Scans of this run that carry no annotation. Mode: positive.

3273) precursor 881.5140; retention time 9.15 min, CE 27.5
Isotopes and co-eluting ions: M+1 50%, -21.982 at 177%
90.9775(12)
97.0080(31)
109.1016(12)
158.9642(13)
265.0086(12)
268.9802(36)
286.9909(1000)
305.0015(77)
328.0169(16)
437.2043(19)
463.2209(38)
604.5392(64)
625.2720(19)
881.5142(216)

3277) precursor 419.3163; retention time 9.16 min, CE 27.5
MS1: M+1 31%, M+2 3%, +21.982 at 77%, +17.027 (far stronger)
57.0708(485)
61.0292(48)
71.0864(1000)
85.1019(457)
90.9774(56)
97.0062(107)
97.0092(87)
149.0237(501)
164.9210(169)
191.0707(81)
209.0813(100)
251.0470(54)
282.1545(47)
353.0361(49)

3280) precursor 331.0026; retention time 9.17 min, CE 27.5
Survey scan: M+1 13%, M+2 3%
80.9486(41)
97.0052(17)
97.0081(45)
98.9848(1000)
116.9952(33)
140.0112(17)
154.8039(16)
159.0208(21)
159.0421(250)
174.9926(95)
176.9895(142)
178.9024(21)
215.0842(25)
237.0471(43)

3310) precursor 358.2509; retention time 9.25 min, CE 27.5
65.9982(500)
66.0002(754)
91.0549(1000)
97.0059(292)
97.0092(158)
149.0238(590)
159.0208(174)
164.9209(710)
209.0814(140)
215.0836(605)
222.8794(560)
271.1469(167)
275.1407(167)
319.8972(127)

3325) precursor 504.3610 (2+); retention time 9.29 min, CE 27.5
89.0607(185)
96.9224(106)
97.0072(218)
151.0967(627)
164.9211(175)
232.8975(119)
232.9081(884)
300.8957(1000)
347.1774(448)
368.8845(194)
403.2409(279)
459.3065(96)
573.7532(90)
757.8729(98)

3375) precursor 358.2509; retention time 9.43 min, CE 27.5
89.0273(89)
91.0549(1000)
97.0069(320)
149.0237(610)
155.1487(107)
164.9209(901)
176.1262(94)
209.0815(186)
215.0836(381)
222.8794(421)
232.9087(113)
271.1447(121)
275.1416(287)
315.1957(113)

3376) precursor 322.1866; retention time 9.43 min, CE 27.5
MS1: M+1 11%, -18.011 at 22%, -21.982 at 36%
85.1019(359)
88.0717(317)
97.0072(953)
104.0313(275)
107.0705(365)
146.9478(302)
157.0498(587)
187.0970(1000)
203.0924(321)
282.7098(311)
292.9404(303)

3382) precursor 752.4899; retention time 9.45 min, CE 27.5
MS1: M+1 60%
57.0708(156)
146.9822(65)
184.0738(32)
216.9231(25)
226.9519(36)
241.1225(33)
297.1855(237)
327.1597(1000)
353.2481(19)
355.2273(31)
383.2224(414)
443.2799(64)
547.4720(22)
569.4551(38)

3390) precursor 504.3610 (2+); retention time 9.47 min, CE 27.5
96.9224(193)
97.0080(178)
151.0972(177)
164.9210(87)
232.9082(1000)
300.8958(863)
337.8877(63)
347.1777(360)
368.8844(92)
403.2404(282)
407.2348(99)
563.1560(63)
824.9041(70)
892.1166(61)

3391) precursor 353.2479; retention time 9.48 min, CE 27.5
57.0708(775)
80.9486(961)
90.9773(1000)
97.0055(85)
97.0091(83)
148.9356(63)
158.9645(427)
164.9211(25)
216.9234(82)
217.0460(28)
226.9516(38)
241.1227(172)
293.1737(36)
297.1856(750)

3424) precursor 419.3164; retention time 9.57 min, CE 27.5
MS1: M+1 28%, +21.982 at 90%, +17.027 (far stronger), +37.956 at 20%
57.0708(521)
71.0864(1000)
80.9487(81)
85.1019(599)
90.9772(73)
97.0060(100)
136.8270(67)
149.0238(651)
164.9211(146)
167.0349(88)
191.0708(118)
209.0808(147)
222.8803(64)
361.2769(70)

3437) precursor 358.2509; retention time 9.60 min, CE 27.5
91.0550(1000)
97.0080(276)
133.0863(124)
149.0238(552)
159.0209(163)
164.9209(944)
174.0442(115)
209.0815(124)
215.0837(305)
222.8794(593)
232.9080(227)
267.0673(113)
275.1407(122)
283.8062(117)

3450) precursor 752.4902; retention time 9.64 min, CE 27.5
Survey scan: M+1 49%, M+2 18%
57.0707(114)
65.9934(349)
86.0971(79)
97.0063(90)
146.9821(206)
184.0739(153)
216.9230(123)
218.9202(125)
226.9522(148)
297.1855(237)
327.1596(1000)
383.2227(462)
547.4744(53)
569.4536(93)

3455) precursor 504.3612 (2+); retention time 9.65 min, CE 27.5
97.0054(153)
97.0088(194)
164.9211(257)
167.0559(120)
232.8976(126)
232.9084(1000)
299.0627(113)
300.0632(213)
300.8961(731)
347.1778(403)
368.8825(88)
403.2408(375)
463.2980(105)
943.8831(85)

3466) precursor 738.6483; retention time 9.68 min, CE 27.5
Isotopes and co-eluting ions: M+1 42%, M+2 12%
60.0817(12)
86.0972(46)
104.1076(11)
125.0003(15)
184.0738(1000)

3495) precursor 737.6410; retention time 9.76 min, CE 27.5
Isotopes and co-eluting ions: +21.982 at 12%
60.0817(13)
86.0971(48)
97.0070(11)
125.0002(12)
184.0738(1000)
186.0782(13)

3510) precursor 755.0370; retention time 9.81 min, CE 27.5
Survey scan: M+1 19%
71.0738(27)
81.0706(30)
83.0863(28)
86.0972(315)
95.0862(36)
146.9821(1000)
207.0397(47)
439.2231(28)
549.4891(147)
550.4924(91)
571.4711(269)
572.4744(186)
695.4636(62)
696.4669(52)

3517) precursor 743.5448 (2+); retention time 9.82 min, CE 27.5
125.0004(21)
146.9821(197)
184.0738(1000)
185.0773(31)
542.4930(22)
549.4887(71)
571.4713(182)
572.4742(34)
577.5626(25)
695.4636(108)
696.4674(22)
732.5565(38)
754.5369(109)
755.5406(25)

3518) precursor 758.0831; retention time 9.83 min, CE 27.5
86.0971(52)
125.0002(12)
146.9820(16)
184.0737(1000)

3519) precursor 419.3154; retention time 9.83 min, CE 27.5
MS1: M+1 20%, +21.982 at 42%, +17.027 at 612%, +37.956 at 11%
57.0708(465)
57.0720(77)
61.0082(55)
71.0864(1000)
85.1020(573)
97.0066(474)
149.0236(645)
164.9210(62)
167.0342(93)
199.0258(70)
209.0811(137)
250.1554(66)
320.0941(67)
355.9841(59)

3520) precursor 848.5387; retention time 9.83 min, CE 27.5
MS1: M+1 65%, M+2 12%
71.0738(17)
81.0707(24)
86.0971(366)
97.0068(41)
146.9821(1000)
164.9925(19)
207.0399(49)
237.2223(21)
439.2239(23)
467.2542(29)
575.5048(269)
597.4865(830)
721.4793(402)
780.5530(318)

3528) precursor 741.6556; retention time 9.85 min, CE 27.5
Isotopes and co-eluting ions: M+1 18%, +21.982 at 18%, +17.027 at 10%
86.0972(111)
87.1005(22)
97.0085(15)
104.1075(14)
146.9821(139)
162.9561(31)
184.0739(1000)
185.0773(366)
186.0781(266)
187.0814(29)
523.4727(14)
545.4546(25)
549.4872(18)
571.4709(20)

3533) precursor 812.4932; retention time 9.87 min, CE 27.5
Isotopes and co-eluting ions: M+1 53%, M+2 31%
86.0971(357)
95.0861(24)
97.0058(29)
97.0087(28)
146.9821(1000)
184.0738(39)
207.0397(72)
236.0302(28)
439.2228(31)
549.4893(280)
571.4712(832)
695.4637(448)
754.5370(394)
756.5452(25)

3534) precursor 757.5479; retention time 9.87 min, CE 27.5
86.0972(420)
146.9821(1000)
148.9863(97)
184.0738(662)
185.0773(70)
549.4893(103)
552.4985(97)
571.4712(221)
572.4743(84)
573.4769(67)
574.4803(171)
577.5643(427)
695.4637(65)
701.5567(202)

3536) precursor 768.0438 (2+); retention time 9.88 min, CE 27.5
146.9821(1000)
184.0737(116)
549.4888(146)
571.4709(386)
572.4740(188)
575.5044(112)
597.4865(394)
598.4904(212)
695.4636(222)
721.4789(189)
722.4836(122)
754.5370(199)
780.5520(187)
781.5555(129)

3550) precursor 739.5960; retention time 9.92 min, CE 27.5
60.0817(12)
86.0971(46)
104.1076(11)
125.0002(17)
184.0738(1000)
185.0772(131)

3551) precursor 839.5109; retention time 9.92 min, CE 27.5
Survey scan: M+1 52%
86.0971(384)
97.0064(140)
97.0097(43)
146.9821(1000)
162.9563(106)
226.9517(61)
439.2211(46)
549.4892(331)
571.4710(700)
572.4741(64)
598.4870(70)
695.4636(433)
712.4393(70)
754.5377(311)

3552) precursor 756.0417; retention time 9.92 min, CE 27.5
86.0971(296)
87.1005(40)
95.0861(36)
146.9820(1000)
147.9854(60)
184.0737(56)
207.0397(48)
549.4890(36)
550.4924(199)
551.4956(38)
571.4709(71)
572.4742(339)
573.4772(89)
696.4666(83)

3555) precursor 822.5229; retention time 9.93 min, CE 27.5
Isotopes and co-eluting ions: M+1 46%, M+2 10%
61.0544(14)
71.0738(22)
81.0706(14)
86.0972(332)
95.0861(15)
146.9821(1000)
188.0086(12)
207.0397(40)
237.2218(17)
439.2230(39)
549.4893(308)
571.4713(758)
695.4638(386)
754.5372(282)

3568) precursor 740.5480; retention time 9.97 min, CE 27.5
60.0817(13)
86.0971(69)
87.1005(11)
95.0862(13)
125.0003(16)
146.9821(28)
184.0738(1000)
185.0772(242)
186.0781(99)
313.2744(38)
542.4921(18)
599.5045(32)

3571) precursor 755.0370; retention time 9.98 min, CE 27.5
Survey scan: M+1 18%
71.0738(29)
81.0706(31)
83.0863(31)
86.0971(311)
95.0862(39)
146.9821(1000)
207.0397(38)
439.2229(31)
549.4892(171)
550.4924(75)
571.4711(314)
572.4744(146)
695.4636(76)
696.4670(45)

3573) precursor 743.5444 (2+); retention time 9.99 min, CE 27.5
125.0001(21)
146.9821(203)
184.0738(1000)
185.0771(25)
542.4902(13)
549.4896(81)
550.4911(13)
571.4711(185)
572.4739(34)
695.4636(110)
696.4673(17)
732.5553(38)
754.5372(125)
755.5405(18)

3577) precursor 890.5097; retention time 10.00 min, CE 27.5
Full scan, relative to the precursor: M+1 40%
71.0738(25)
81.0708(21)
86.0972(320)
95.0862(29)
97.0086(63)
146.9821(1000)
207.0399(56)
439.2233(49)
549.4894(316)
571.4709(833)
572.4747(30)
695.4637(467)
696.4670(21)
754.5366(443)

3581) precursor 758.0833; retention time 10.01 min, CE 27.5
60.0816(11)
86.0971(57)
125.0002(13)
146.9821(28)
184.0737(1000)

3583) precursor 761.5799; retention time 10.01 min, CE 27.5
71.0738(20)
86.0972(260)
87.1006(43)
97.0059(32)
146.9821(214)
184.0738(502)
185.0773(156)
186.0780(111)
538.5749(28)
556.5862(20)
577.5641(151)
578.5676(1000)
701.5561(27)
702.5602(380)

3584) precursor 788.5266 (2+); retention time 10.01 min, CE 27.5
120.9663(77)
146.9821(701)
164.0085(243)
184.0739(164)
549.4897(298)
571.4712(765)
572.4740(160)
603.5367(239)
647.5023(490)
695.4635(599)
696.4685(107)
745.4801(92)
754.5370(1000)
755.5388(169)

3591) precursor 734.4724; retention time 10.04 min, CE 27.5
60.0816(13)
86.0971(54)
87.1005(12)
125.0002(16)
184.0737(1000)
185.0771(249)
186.0780(107)
734.4717(24)

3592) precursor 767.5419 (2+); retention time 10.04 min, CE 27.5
146.9821(838)
184.0736(149)
339.2903(145)
340.2933(130)
549.4879(154)
571.4713(409)
575.5047(150)
597.4868(493)
598.4898(71)
626.5237(1000)
695.4642(223)
721.4788(221)
754.5367(274)
780.5533(188)

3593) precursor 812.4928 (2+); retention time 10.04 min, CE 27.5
146.9821(518)
184.0738(39)
207.0396(17)
439.2230(25)
498.2969(17)
549.4891(220)
571.4711(775)
572.4736(17)
695.4639(726)
734.4722(227)
735.4775(49)
753.4840(25)
754.5373(1000)
762.5002(32)

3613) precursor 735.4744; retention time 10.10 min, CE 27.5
60.0817(16)
86.0972(56)
87.1005(19)
125.0002(16)
167.9802(24)
184.0739(1000)
185.0773(372)
185.9909(13)
186.0781(276)
187.0815(39)
413.2075(12)
414.2096(10)
479.2351(11)
735.4757(121)

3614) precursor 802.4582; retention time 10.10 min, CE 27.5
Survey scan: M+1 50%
97.0056(32)
97.0092(30)
146.9821(30)
167.9801(87)
185.9908(52)
299.1974(15)
301.2125(25)
413.2081(73)
415.2227(42)
435.1892(15)
478.2323(67)
480.2473(25)
691.4318(28)
734.4726(1000)

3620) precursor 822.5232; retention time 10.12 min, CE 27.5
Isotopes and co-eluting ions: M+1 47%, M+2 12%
71.0738(26)
86.0971(332)
95.0862(21)
97.0065(18)
146.9821(1000)
188.0088(17)
207.0397(38)
237.2217(17)
439.2231(42)
441.2388(16)
549.4892(325)
571.4711(857)
695.4637(442)
754.5371(330)

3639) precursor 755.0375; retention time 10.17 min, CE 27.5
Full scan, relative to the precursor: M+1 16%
71.0738(26)
81.0706(31)
83.0863(26)
86.0972(309)
95.0862(34)
146.9821(1000)
207.0398(45)
439.2232(30)
549.4892(179)
550.4926(86)
571.4711(320)
572.4744(155)
695.4636(81)
696.4671(47)

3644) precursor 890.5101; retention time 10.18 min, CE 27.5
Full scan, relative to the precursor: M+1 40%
65.9587(241)
86.0972(357)
97.0071(85)
146.9821(1000)
207.0400(52)
342.3083(39)
439.2241(42)
441.2373(46)
549.4891(344)
571.4708(873)
695.4634(475)
734.4684(67)
754.5375(472)
755.5386(37)

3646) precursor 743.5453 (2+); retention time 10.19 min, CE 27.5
146.9822(228)
184.0739(1000)
185.0775(25)
226.9523(29)
314.2777(30)
549.4881(68)
571.4714(224)
572.4736(30)
601.5143(24)
602.5217(189)
695.4648(108)
732.5530(39)
754.5375(109)
755.5380(32)

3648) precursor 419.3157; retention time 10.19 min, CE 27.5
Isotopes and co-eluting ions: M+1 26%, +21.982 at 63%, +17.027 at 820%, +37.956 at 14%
57.0708(522)
71.0864(1000)
85.1019(421)
97.0077(165)
97.0897(50)
109.0465(52)
127.1487(62)
149.0236(583)
158.9096(57)
164.9211(65)
167.0342(70)
209.0814(125)
272.2145(69)
354.0922(59)

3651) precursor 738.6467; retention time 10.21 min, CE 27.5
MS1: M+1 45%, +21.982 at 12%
60.0816(10)
86.0971(45)
104.1076(11)
125.0002(15)
184.0738(1000)

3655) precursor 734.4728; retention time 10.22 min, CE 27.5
60.0816(12)
86.0971(53)
87.1005(11)
125.0002(16)
184.0738(1000)
185.0772(258)
186.0780(98)
734.4720(32)

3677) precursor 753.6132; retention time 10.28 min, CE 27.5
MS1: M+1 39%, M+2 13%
86.0972(46)
125.0002(11)
184.0738(1000)

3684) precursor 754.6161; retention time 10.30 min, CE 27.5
71.0738(14)
81.0706(14)
83.0863(14)
86.0972(211)
95.0862(16)
125.0002(15)
146.9821(495)
184.0738(1000)
185.0772(130)
207.0398(23)
439.2230(19)
549.4891(129)
571.4711(234)
695.4635(61)

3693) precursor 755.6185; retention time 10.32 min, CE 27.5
86.0972(143)
87.1005(23)
125.0003(17)
146.9821(344)
147.9854(19)
184.0738(1000)
185.0772(258)
186.0780(96)
207.0398(19)
549.4895(17)
550.4926(84)
571.4716(28)
572.4745(166)
696.4673(45)

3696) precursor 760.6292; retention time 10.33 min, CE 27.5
60.0816(14)
86.0972(117)
87.1004(11)
125.0002(13)
146.9821(45)
184.0739(1000)
185.0773(246)
186.0781(92)
216.9234(42)
226.9518(67)
352.8987(16)
577.5641(195)
701.5574(75)

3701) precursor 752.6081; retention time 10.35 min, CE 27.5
60.0817(10)
86.0972(45)
125.0003(13)
184.0738(1000)

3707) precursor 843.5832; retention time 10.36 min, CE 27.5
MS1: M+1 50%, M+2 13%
65.9565(50)
65.9585(24)
71.0737(20)
86.0971(344)
95.0861(18)
97.0070(25)
146.9821(1000)
207.0396(40)
272.2968(17)
474.2987(35)
570.5486(320)
592.5305(863)
716.5233(475)
775.5965(328)

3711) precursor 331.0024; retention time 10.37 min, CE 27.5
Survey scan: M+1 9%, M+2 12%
80.9486(39)
97.0076(61)
98.9848(1000)
100.9891(18)
116.9952(26)
159.0421(233)
174.9929(48)
176.9899(104)
204.9138(18)
215.0841(18)
216.0870(23)
237.0466(20)
252.9980(17)
271.1156(15)

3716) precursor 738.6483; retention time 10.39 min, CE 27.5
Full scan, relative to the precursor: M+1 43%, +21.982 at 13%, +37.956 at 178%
86.0971(46)
104.1075(12)
120.9665(13)
125.0003(15)
164.0086(15)
184.0737(1000)
597.4849(11)

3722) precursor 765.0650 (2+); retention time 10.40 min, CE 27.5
146.9821(946)
184.0739(1000)
549.4887(113)
570.5488(180)
571.4714(360)
572.4741(73)
592.5305(495)
593.5344(138)
695.4638(218)
716.5236(312)
717.5262(86)
754.5372(202)
775.5969(289)
776.5995(104)

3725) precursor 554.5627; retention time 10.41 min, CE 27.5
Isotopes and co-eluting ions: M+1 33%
91.0579(170)
97.0077(352)
173.1569(132)
223.0639(207)
253.2641(564)
254.2483(1000)
269.9191(122)
271.2749(647)
281.2960(532)
282.2799(807)
299.3067(735)
310.3103(149)
355.0698(315)
509.5056(203)

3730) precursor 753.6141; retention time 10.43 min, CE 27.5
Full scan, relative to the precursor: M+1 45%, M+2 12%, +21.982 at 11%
60.0816(11)
86.0971(44)
125.0002(14)
184.0737(1000)

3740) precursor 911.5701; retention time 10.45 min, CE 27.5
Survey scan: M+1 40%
66.0384(107)
71.0737(29)
86.0972(335)
97.0089(25)
146.9821(1000)
207.0395(55)
474.2984(33)
533.3724(18)
570.5485(314)
592.5305(936)
593.5360(21)
716.5231(501)
775.5967(510)
776.5981(27)

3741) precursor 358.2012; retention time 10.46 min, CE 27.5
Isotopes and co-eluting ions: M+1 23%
74.9560(142)
91.0549(1000)
94.0210(141)
94.1210(146)
97.0060(269)
97.0087(288)
135.8816(148)
149.0238(307)
164.9210(425)
215.0838(365)
222.8795(188)
275.1412(233)
290.9035(150)
341.8746(150)

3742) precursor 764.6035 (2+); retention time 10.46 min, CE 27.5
146.9820(419)
184.0737(1000)
549.4886(41)
570.5483(105)
571.4709(104)
592.5302(289)
593.5344(45)
695.4634(69)
705.4846(69)
716.5228(165)
753.6138(49)
754.5380(62)
775.5963(172)
776.6005(26)

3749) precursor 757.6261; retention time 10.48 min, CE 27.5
86.0972(85)
87.1004(30)
97.0054(14)
97.0088(24)
104.1078(11)
125.0003(17)
146.9820(82)
184.0738(1000)
185.0772(428)
186.0781(424)
187.0814(101)
188.0827(16)
574.4800(14)
698.4681(11)

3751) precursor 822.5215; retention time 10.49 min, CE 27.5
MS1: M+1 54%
71.0737(18)
86.0971(355)
97.0066(61)
146.9821(1000)
164.9927(18)
184.0737(198)
188.0086(21)
207.0399(56)
226.9520(20)
439.2222(38)
549.4889(333)
571.4709(847)
695.4636(487)
754.5367(325)

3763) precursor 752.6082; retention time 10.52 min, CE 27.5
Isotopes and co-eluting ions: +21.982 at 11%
60.0817(11)
86.0972(45)
125.0002(15)
184.0738(1000)

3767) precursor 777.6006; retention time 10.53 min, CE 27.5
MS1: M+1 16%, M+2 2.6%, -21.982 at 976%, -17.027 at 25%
86.0972(330)
87.1005(59)
146.9821(1000)
147.9854(99)
148.9864(75)
207.0397(50)
570.5489(27)
571.5519(66)
572.5555(207)
592.5310(54)
593.5338(140)
594.5373(412)
718.5298(126)
777.6044(65)

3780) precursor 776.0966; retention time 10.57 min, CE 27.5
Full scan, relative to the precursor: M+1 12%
71.0738(24)
71.0863(20)
86.0971(320)
95.0862(28)
146.9821(1000)
147.9853(22)
207.0397(44)
474.2984(31)
570.5486(158)
571.5520(94)
592.5305(304)
593.5340(182)
716.5233(76)
717.5266(55)

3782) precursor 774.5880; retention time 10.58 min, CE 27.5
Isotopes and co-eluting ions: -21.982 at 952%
71.0738(28)
71.0863(20)
86.0972(326)
95.0861(29)
97.0073(45)
146.9821(1000)
184.0738(68)
207.0398(53)
473.2932(36)
569.5425(259)
591.5244(503)
592.5289(23)
715.5171(134)
774.5902(46)

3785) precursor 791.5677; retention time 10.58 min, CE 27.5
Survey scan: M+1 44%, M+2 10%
71.0738(27)
86.0971(410)
97.0055(38)
97.0089(45)
146.9821(51)
162.9561(1000)
184.0738(35)
226.9517(18)
228.9007(19)
570.5493(84)
606.5543(39)
608.5046(20)
732.4975(173)
791.5684(17)

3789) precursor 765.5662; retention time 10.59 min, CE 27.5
71.0737(33)
86.0972(373)
95.0862(34)
146.9821(904)
184.0738(1000)
185.0773(93)
549.4908(60)
570.5500(60)
571.4706(101)
571.5527(55)
572.4742(49)
592.5310(181)
593.5341(103)
716.5248(79)

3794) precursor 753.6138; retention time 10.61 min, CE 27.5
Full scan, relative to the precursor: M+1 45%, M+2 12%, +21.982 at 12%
60.0816(10)
86.0971(43)
125.0002(14)
184.0737(1000)

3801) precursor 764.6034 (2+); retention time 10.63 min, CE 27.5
146.9821(372)
184.0738(1000)
570.5486(78)
571.4707(59)
592.5305(254)
593.5354(35)
623.5034(39)
695.4651(32)
705.4844(74)
716.5229(147)
753.6150(39)
754.5342(38)
775.5965(149)
776.6014(28)

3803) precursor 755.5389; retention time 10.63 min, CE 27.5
60.0817(13)
86.0971(53)
87.1005(11)
125.0002(16)
146.9820(17)
184.0737(1000)
185.0772(251)
186.0780(99)

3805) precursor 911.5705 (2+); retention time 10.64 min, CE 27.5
146.9821(365)
207.0397(14)
474.2990(18)
570.5486(190)
591.5245(13)
592.5305(660)
593.5351(21)
716.5232(633)
717.5278(17)
775.5967(1000)
776.6009(39)

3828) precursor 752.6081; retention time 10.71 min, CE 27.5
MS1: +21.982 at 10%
60.0817(11)
86.0971(46)
125.0002(13)
184.0737(1000)

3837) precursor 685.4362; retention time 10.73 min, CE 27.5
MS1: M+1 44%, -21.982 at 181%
570.5479(10)
685.4372(1000)

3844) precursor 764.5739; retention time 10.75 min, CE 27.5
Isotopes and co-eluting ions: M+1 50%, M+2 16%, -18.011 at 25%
60.0817(51)
102.1283(1000)
184.0737(14)

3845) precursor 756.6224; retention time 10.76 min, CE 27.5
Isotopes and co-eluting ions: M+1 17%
60.0817(15)
86.0972(72)
87.1005(18)
97.0063(14)
104.1075(11)
125.0003(15)
146.9821(30)
184.0738(1000)
185.0772(337)
186.0780(271)
187.0814(36)

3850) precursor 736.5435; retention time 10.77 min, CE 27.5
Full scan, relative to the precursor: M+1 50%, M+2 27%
66.0199(24)
74.0972(1000)
184.0741(18)
495.2670(23)
551.3301(22)

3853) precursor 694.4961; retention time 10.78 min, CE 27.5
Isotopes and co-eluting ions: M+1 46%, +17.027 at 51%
55.0297(41)
218.9202(28)
226.9517(40)
309.2794(35)
311.2953(47)
439.2040(123)
495.2670(1000)
495.3056(19)
551.3298(937)
555.3249(78)
607.3923(490)
611.3881(124)
663.4550(131)
667.4495(86)

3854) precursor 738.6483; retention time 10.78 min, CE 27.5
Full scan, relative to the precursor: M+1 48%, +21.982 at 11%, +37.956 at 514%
60.0815(13)
74.0972(229)
75.1006(33)
76.0764(10)
86.0971(67)
97.0065(23)
125.0002(14)
146.9821(53)
184.0738(1000)
679.4694(22)

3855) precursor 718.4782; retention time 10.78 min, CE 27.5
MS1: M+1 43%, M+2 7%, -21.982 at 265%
60.0815(14)
86.0971(43)
97.0082(21)
104.1075(12)
124.9379(20)
125.0001(13)
167.9801(162)
184.0738(1000)
185.0772(48)
185.9908(70)
186.0780(19)
226.0220(13)
675.4354(52)
718.4772(574)

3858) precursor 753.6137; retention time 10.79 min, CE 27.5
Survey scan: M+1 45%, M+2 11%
86.0971(43)
125.0002(15)
184.0737(1000)

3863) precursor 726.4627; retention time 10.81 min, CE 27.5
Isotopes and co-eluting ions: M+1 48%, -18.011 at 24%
81.0706(20)
83.0861(18)
86.0971(23)
95.0860(25)
97.0067(81)
107.0859(18)
121.1016(17)
146.9819(22)
164.0089(24)
337.2747(23)
362.2781(22)
543.4919(30)
685.4365(1000)
726.4618(30)

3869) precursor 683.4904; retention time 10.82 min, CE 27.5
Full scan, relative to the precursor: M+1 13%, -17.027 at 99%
97.0064(149)
97.0092(81)
441.2095(119)
496.2708(319)
497.2744(760)
498.2767(757)
552.3335(90)
553.3368(543)
554.3392(1000)
609.3962(179)
610.4026(547)
614.3964(117)
666.4631(160)
670.4569(88)

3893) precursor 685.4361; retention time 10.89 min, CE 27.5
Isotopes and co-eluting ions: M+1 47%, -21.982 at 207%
685.3139(7)
685.4377(1000)
685.5349(6)
685.5599(6)

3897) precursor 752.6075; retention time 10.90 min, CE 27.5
60.0817(11)
86.0972(39)
88.1128(53)
89.1080(10)
89.1161(12)
125.0003(13)
184.0738(1000)

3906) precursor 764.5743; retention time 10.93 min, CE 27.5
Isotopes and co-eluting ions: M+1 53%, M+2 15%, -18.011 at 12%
60.0817(48)
102.1283(1000)

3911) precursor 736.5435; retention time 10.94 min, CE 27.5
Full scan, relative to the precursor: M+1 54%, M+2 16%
66.0180(23)
66.0200(18)
74.0973(1000)
97.0080(13)
184.0739(24)
495.2669(23)
551.3290(26)
607.3939(19)

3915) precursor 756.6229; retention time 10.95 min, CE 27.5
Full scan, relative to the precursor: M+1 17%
60.0816(12)
86.0972(70)
87.1004(14)
97.0069(38)
104.1075(14)
125.0002(13)
146.9821(25)
184.0738(1000)
185.0772(331)
186.0781(224)
187.0812(32)
573.4764(11)

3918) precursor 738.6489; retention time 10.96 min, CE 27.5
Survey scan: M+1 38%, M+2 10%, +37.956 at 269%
60.0817(11)
74.0972(121)
75.1005(23)
86.0971(66)
97.0084(17)
125.0002(16)
146.9821(35)
184.0738(1000)
679.4684(16)

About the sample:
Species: Homo sapiens
Acquired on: Thermo Q Exactive Orbitrap
Strain: TERT-hWA
Material: Adipocyte spheroids
Treatment: adipogenic differentiation cocktail
Extract: ACN phase
Method: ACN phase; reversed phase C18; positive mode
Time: day 19
Project: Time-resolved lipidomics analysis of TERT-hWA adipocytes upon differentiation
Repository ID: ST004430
